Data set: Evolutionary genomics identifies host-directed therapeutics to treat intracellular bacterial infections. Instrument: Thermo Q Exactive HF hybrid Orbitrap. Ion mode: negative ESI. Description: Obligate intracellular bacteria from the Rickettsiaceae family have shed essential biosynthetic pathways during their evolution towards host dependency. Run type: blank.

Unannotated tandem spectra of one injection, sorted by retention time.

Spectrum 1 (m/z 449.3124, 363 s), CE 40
301.8079 100
441.9284 89
63.0179 86
231.8056 84
154.8632 80

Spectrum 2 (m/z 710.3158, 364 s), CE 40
301.7920 100
59.0127 78
109.9117 27
662.8593 25
109.1268 23

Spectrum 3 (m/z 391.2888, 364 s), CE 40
59.0125 100
301.7774 3
301.8174 2
331.2701 2
361.8407 1
380.2962 1
187.1247 1
203.1255 1

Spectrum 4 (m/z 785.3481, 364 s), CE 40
61.9871 100
161.9880 12
556.2954 12
720.3056 11
186.8079 10

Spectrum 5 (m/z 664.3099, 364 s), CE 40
339.3266 100
664.3096 42
99.0480 5
482.6861 5
540.8106 5
301.8010 5
336.8630 5
93.9617 4
178.8327 4
120.8874 4

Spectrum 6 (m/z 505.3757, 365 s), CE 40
59.0126 100
445.3600 10
301.8011 8
209.0585 7
126.9778 7

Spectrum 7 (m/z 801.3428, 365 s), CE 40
61.9870 100
301.7827 11
644.4488 9
242.1257 9
172.2116 9
461.8741 8
570.3465 7
252.8995 7
183.0115 7

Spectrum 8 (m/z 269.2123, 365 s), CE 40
269.2130 100
59.0128 25
107.4488 19
131.2785 18
64.3837 17
152.7894 17
60.3098 16
147.7206 16
84.6919 15

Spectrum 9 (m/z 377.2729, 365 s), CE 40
301.7721 100
301.8032 99
324.9521 87
82.8712 71

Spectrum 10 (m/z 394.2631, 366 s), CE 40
61.9870 100
301.7893 35
81.0751 19
177.7964 19
175.7818 17
107.1063 16
53.9130 15

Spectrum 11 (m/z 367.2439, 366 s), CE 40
301.7694 100
301.8090 87
59.0128 57
61.9873 50
309.1830 48
56.0397 45

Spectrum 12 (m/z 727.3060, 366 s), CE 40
664.3066 100
339.3259 65
301.7933 56
61.9872 52
568.0712 49
51.0280 47
183.1683 46
214.9834 45
279.1997 43
342.8869 43
